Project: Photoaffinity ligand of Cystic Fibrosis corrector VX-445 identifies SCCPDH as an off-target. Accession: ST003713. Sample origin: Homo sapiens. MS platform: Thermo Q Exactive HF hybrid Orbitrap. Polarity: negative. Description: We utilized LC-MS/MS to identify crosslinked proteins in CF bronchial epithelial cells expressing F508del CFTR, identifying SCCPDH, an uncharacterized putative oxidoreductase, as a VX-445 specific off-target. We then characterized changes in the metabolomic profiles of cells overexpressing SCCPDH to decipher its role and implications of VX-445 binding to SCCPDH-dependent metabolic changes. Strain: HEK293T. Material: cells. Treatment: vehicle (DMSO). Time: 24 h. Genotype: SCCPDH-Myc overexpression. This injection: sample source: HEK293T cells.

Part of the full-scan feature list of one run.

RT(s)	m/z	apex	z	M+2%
80	213.015	6.8e4	-	-
80	127.039	5.1e4	-	-
80	213.113	4.5e4	-	-
80	257.103	3.9e4	-	-
80	157.086	3.3e4	-	-
80	208.984	2.3e4	-	-
81	345.155	1.3e5	1	-
81	199.097	1.2e5	-	-
81	173.118	6.1e4	-	-
81	187.133	5.3e4	-	-
81	465.234	4.6e4	-	-
81	162.982	3.8e4	-	-
81	257.005	2.9e4	-	-
81	225.113	2.7e4	-	-
81	539.271	2.2e4	-	-
81	449.239	2.1e4	-	-
81	419.192	1.1e5	1	-
81	315.145	5.5e4	-	-
81	144.923	4.9e4	-	-
81	305.124	4.9e4	-	-
81	379.161	3.0e4	-	-
81	421.208	3.0e4	-	-
81	365.182	2.8e4	-	-
81	335.013	2.7e4	-	-
81	235.000	2.7e4	-	-
81	201.113	1.3e5	-	-
81	241.108	1.2e5	-	-
81	333.156	9.2e4	-	-
81	289.129	9.2e4	1	-
81	317.160	8.5e4	-	-
81	493.229	5.9e4	-	-
81	99.926	3.0e4	-	-
81	197.081	2.6e4	-	-
81	453.018	2.6e4	-	-
81	269.139	2.5e4	-	-
81	230.988	2.1e4	-	-
82	317.124	1.2e5	-	-
82	227.092	5.4e4	-	-
82	271.119	4.9e4	-	-
82	192.989	3.9e4	-	-
82	555.266	2.3e4	-	-
82	207.005	2.3e4	-	-
82	773.536	2.3e4	-	-
82	463.002	2.3e4	-	-
82	381.132	2.3e4	-	-
82	348.993	2.2e4	-	-
82	407.192	8.0e4	1	-
82	209.004	5.2e4	-	-
82	128.996	3.3e4	-	-
82	393.177	3.1e4	-	-
82	567.266	3.0e4	-	-
82	274.996	2.8e4	-	-
82	439.002	2.6e4	-	-
82	262.995	2.3e4	-	-
82	173.002	2.3e4	-	-
82	107.025	2.2e4	-	-
82	397.010	2.2e4	-	-
82	273.134	8.1e4	-	-
82	391.197	7.0e4	1	-
82	373.010	6.9e4	-	-
82	170.987	6.3e4	-	-
82	481.229	3.6e4	-	-
82	255.006	2.2e4	-	-
82	243.087	2.3e4	-	-
83	301.129	2.5e4	-	-
83	108.045	3.6e4	-	-
83	285.017	2.1e4	-	-
83	228.160	7.2e4	-	-
83	135.970	6.6e4	-	-
84	331.140	4.3e4	-	-
84	159.102	4.3e4	-	-
84	180.878	3.5e4	-	-
84	169.086	2.9e4	-	-
84	329.161	3.7e4	-	-
84	236.096	8.8e4	-	-
84	214.144	8.0e4	-	-
85	106.040	1.2e5	-	-
85	125.096	2.7e4	-	-
85	303.051	3.4e4	-	-
85	185.081	8.6e4	-	-
86	178.880	1.4e5	-	-
86	180.878	6.2e4	-	-
86	170.985	5.8e4	-	-
86	287.114	3.6e4	-	-
86	160.062	2.9e4	-	-
86	249.153	2.2e4	-	-
86	172.982	2.2e4	-	-
86	744.565	2.2e4	-	-
86	203.092	2.8e4	-	-
86	223.020	2.7e4	-	-
86	666.511	2.7e4	1	-
86	255.087	6.7e4	-	-
86	747.519	5.1e4	-	-
87	173.081	1.8e5	1	-
87	259.119	9.2e4	1	-
87	261.134	4.0e4	-	-
87	269.131	2.3e4	-	-
87	200.129	2.3e4	-	-
87	225.007	2.3e4	-	-
87	722.515	4.0e4	-	-
